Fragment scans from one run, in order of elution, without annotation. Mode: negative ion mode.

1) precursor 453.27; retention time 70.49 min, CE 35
Large (20-100%) at m/z 407.24.
Medium (5-20%) at m/z 408.22 434.90.

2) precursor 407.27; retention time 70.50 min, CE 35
Large (20-100%) at m/z 389.19 390.24.

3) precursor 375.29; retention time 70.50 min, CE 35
Large (20-100%) at m/z 330.80 330.01 328.82.
Medium (5-20%) at m/z 331.75 356.23 359.03 357.98 305.99 332.75.
Small (0-5%) at m/z 306.97 158.93 248.93 220.97 315.05.

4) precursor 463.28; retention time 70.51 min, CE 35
Large (20-100%) at m/z 447.23 445.25 448.19.
Medium (5-20%) at m/z 446.21 404.80 208.94 449.30.
Small (0-5%) at m/z 463.29 461.37 403.90 209.96 405.91 220.93.

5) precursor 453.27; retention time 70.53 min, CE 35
Large (20-100%) at m/z 407.22.
Medium (5-20%) at m/z 408.18 434.86.

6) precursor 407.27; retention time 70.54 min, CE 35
Large (20-100%) at m/z 389.25 390.22.

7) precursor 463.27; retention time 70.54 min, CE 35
Large (20-100%) at m/z 447.19 445.20 448.20 446.31.
Medium (5-20%) at m/z 209.00 404.87 449.21.
Small (0-5%) at m/z 461.27 463.25 405.91 209.95 403.92 221.05 210.96.

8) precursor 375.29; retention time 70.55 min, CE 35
Large (20-100%) at m/z 330.79 331.93 328.67.
Medium (5-20%) at m/z 329.64 356.15 357.32 354.74 305.95 332.82.
Small (0-5%) at m/z 306.77 310.32 359.32 358.14 280.92.

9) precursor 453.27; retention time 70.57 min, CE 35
Large (20-100%) at m/z 407.20.
Medium (5-20%) at m/z 408.27 434.99.
Small (0-5%) at m/z 435.96.

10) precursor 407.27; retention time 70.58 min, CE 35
Large (20-100%) at m/z 389.23 390.25.

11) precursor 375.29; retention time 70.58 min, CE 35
Large (20-100%) at m/z 330.67 331.44 329.72 328.83.
Medium (5-20%) at m/z 356.14 357.08 359.18 238.76 315.46 306.90 358.00.
Small (0-5%) at m/z 306.05 311.92 308.07.

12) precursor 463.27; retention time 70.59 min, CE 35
Large (20-100%) at m/z 447.20 445.21 448.23 446.40.
Medium (5-20%) at m/z 404.88 209.01 449.33.
Small (0-5%) at m/z 463.32 405.96 461.28 210.05 403.87.

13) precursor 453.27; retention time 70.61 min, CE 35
Large (20-100%) at m/z 407.22.
Medium (5-20%) at m/z 408.23 434.87.
Small (0-5%) at m/z 436.01.

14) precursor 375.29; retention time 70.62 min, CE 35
Large (20-100%) at m/z 330.86 328.80 329.71 331.77.
Medium (5-20%) at m/z 357.21 356.13 305.83 332.89 355.17.
Small (0-5%) at m/z 359.14 238.80 286.73 280.87 358.03.

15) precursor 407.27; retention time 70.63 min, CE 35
Large (20-100%) at m/z 389.21 390.21.

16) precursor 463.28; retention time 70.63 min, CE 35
Large (20-100%) at m/z 447.27 445.28 448.23 446.42.
Medium (5-20%) at m/z 404.81 208.95 449.24.
Small (0-5%) at m/z 463.25 209.92 461.34 405.86 403.71 406.82 371.22.

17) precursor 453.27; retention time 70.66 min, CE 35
Large (20-100%) at m/z 407.22.
Medium (5-20%) at m/z 408.21 434.93.

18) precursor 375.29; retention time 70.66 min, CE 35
Large (20-100%) at m/z 330.76 329.77 331.77 328.69.
Medium (5-20%) at m/z 356.26 357.04 306.93 359.01.
Small (0-5%) at m/z 316.13 287.31 332.66 286.21 305.94 358.05.

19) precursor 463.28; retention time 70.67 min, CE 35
Large (20-100%) at m/z 447.21 445.25 448.20.
Medium (5-20%) at m/z 446.26 404.85 208.92 449.18.
Small (0-5%) at m/z 463.35 461.26 404.04 405.86 209.92 406.86 210.92.

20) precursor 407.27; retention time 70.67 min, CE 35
Large (20-100%) at m/z 389.21 390.23.

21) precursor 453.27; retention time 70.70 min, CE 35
Large (20-100%) at m/z 407.20.
Medium (5-20%) at m/z 408.16 434.86.

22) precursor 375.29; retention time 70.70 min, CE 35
Large (20-100%) at m/z 330.75 329.80 328.65.
Medium (5-20%) at m/z 331.76 356.18 359.18 332.77 358.14 316.84 305.98 341.15.
Small (0-5%) at m/z 357.10 289.89 315.39.

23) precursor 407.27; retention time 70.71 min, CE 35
Large (20-100%) at m/z 389.25 390.20.

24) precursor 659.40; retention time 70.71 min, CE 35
Large (20-100%) at m/z 599.28 600.35.
Medium (5-20%) at m/z 641.21 639.19 402.97.
Small (0-5%) at m/z 642.30 589.79 613.01 611.70 640.22 590.72 591.87 613.89 643.34.

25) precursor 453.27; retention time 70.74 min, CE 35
Large (20-100%) at m/z 407.26.
Medium (5-20%) at m/z 408.21 434.91.

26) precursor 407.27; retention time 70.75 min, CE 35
Large (20-100%) at m/z 389.22 390.20.

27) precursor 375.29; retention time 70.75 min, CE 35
Large (20-100%) at m/z 330.68 329.84 331.68 328.70.
Medium (5-20%) at m/z 356.30 357.32 358.31 306.71 359.12 305.88 373.23.
Small (0-5%) at m/z 286.71 289.83 319.19.

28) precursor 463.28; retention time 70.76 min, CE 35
Large (20-100%) at m/z 447.19 445.17 448.21 446.37.
Medium (5-20%) at m/z 404.82 208.94 449.35.
Small (0-5%) at m/z 463.37 461.28 405.80 209.96 403.75 371.32.

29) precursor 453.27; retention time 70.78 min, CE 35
Large (20-100%) at m/z 407.16.
Medium (5-20%) at m/z 408.18 434.86.

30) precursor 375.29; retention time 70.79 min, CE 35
Large (20-100%) at m/z 330.68 329.68 328.61.
Medium (5-20%) at m/z 356.17 331.63 357.27 306.87 333.07 358.10 305.88.
Small (0-5%) at m/z 359.01 375.35 360.10 352.19.

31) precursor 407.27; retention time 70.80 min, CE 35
Large (20-100%) at m/z 389.28 390.23.

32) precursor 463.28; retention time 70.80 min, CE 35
Large (20-100%) at m/z 447.24 445.24 448.27 446.30.
Medium (5-20%) at m/z 208.87 404.79 449.17 463.14.
Small (0-5%) at m/z 209.95 404.05 405.75 406.80 461.34.

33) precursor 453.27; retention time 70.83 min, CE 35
Large (20-100%) at m/z 407.18.
Medium (5-20%) at m/z 408.19 434.89.

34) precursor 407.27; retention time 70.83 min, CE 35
Large (20-100%) at m/z 389.23 390.23.

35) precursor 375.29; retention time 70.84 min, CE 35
Large (20-100%) at m/z 330.83 329.00.
Medium (5-20%) at m/z 373.57 329.91 331.80 356.19 305.78 358.44 359.20.
Small (0-5%) at m/z 307.05 334.87 369.73 327.83 341.18.

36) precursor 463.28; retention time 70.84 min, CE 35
Large (20-100%) at m/z 447.24 445.20 448.25 446.37.
Medium (5-20%) at m/z 404.87 208.92 449.33.
Small (0-5%) at m/z 463.31 405.77 461.31 209.93 406.80 403.90.

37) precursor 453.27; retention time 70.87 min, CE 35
Large (20-100%) at m/z 407.20.
Medium (5-20%) at m/z 408.19 434.79.
Small (0-5%) at m/z 435.86.

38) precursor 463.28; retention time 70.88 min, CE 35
Large (20-100%) at m/z 447.26 445.23 448.26.
Medium (5-20%) at m/z 446.21 404.88 208.88 449.31 463.17.
Small (0-5%) at m/z 461.30 405.85 209.97.

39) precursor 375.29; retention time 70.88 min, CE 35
Large (20-100%) at m/z 330.78 328.71 329.81 331.74.
Medium (5-20%) at m/z 356.22 306.11 332.79 357.31 230.29 306.95.
Small (0-5%) at m/z 160.66 359.23 286.37 339.06.

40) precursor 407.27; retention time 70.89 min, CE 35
Large (20-100%) at m/z 389.24 390.24.

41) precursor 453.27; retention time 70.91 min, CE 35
Large (20-100%) at m/z 407.20.
Medium (5-20%) at m/z 408.26 434.84.

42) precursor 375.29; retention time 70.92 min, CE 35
Large (20-100%) at m/z 330.70 328.78 329.70.
Medium (5-20%) at m/z 331.72 358.18 357.12 307.07 356.14.
Small (0-5%) at m/z 305.96 315.35 332.77 307.89 290.54 221.05.

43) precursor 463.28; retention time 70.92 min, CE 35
Large (20-100%) at m/z 447.19 445.17 448.19 446.37.
Medium (5-20%) at m/z 449.27 208.99 404.82.
Small (0-5%) at m/z 463.32 461.23 404.10 210.02 406.98 405.82 211.00.

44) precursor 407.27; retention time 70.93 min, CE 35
Large (20-100%) at m/z 389.27 390.21.

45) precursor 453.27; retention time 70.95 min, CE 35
Large (20-100%) at m/z 407.16.
Medium (5-20%) at m/z 408.19 434.86.

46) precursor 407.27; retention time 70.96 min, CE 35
Large (20-100%) at m/z 389.25 390.23.

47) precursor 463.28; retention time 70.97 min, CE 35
Large (20-100%) at m/z 447.20 445.20 448.21 446.24.
Medium (5-20%) at m/z 404.89 208.90 449.27.
Small (0-5%) at m/z 463.31 461.21 209.92 403.95 405.84 406.86.

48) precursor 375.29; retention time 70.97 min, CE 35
Large (20-100%) at m/z 330.80 329.79 328.69.
Medium (5-20%) at m/z 358.20 356.39 331.82 332.81 359.12 357.15.
Small (0-5%) at m/z 280.83 306.62 288.93 346.97 249.07.

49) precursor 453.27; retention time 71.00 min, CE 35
Large (20-100%) at m/z 407.17.
Medium (5-20%) at m/z 408.28 434.83.

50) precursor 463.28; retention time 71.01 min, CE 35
Large (20-100%) at m/z 447.23 445.22 448.23.
Medium (5-20%) at m/z 446.19 404.89 208.93 449.28.
Small (0-5%) at m/z 463.33 461.37 209.95 403.98 210.95 405.96 406.94.

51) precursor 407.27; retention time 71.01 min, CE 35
Large (20-100%) at m/z 389.20 390.20.

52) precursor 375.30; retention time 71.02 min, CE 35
Large (20-100%) at m/z 330.72 331.67 328.75 329.70.
Medium (5-20%) at m/z 332.80 356.24 355.05 306.92 357.35 305.89 230.15.
Small (0-5%) at m/z 287.07 290.92 293.72.

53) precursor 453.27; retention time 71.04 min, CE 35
Large (20-100%) at m/z 407.18.
Medium (5-20%) at m/z 408.19 434.88.

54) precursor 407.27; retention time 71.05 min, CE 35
Large (20-100%) at m/z 389.24 390.22.

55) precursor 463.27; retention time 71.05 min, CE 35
Large (20-100%) at m/z 447.22 445.24 448.21 446.37.
Medium (5-20%) at m/z 404.83 208.93 449.28.
Small (0-5%) at m/z 461.23 463.41 210.06 405.96 404.07 210.96.

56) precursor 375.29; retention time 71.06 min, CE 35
Large (20-100%) at m/z 330.72 329.95.
Medium (5-20%) at m/z 328.93 331.67 356.30 306.37 358.30 355.04 357.62 332.43.
Small (0-5%) at m/z 230.03 307.01 315.28 328.08.

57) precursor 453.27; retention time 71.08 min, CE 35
Large (20-100%) at m/z 407.14.
Medium (5-20%) at m/z 408.22 434.84.
Small (0-5%) at m/z 435.94.

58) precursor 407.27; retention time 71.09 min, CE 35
Large (20-100%) at m/z 389.24 390.24.

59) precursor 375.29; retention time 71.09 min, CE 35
Large (20-100%) at m/z 330.78 331.79 328.88 329.79.
Medium (5-20%) at m/z 356.25 357.29 359.02.
Small (0-5%) at m/z 306.64 355.02 373.24 343.06 305.85 315.57 309.31.

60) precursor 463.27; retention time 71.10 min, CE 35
Large (20-100%) at m/z 447.28 445.26 448.28 446.45.
Medium (5-20%) at m/z 208.90 404.89 449.20.
Small (0-5%) at m/z 463.25 461.18 209.92 405.95 403.87 211.03.
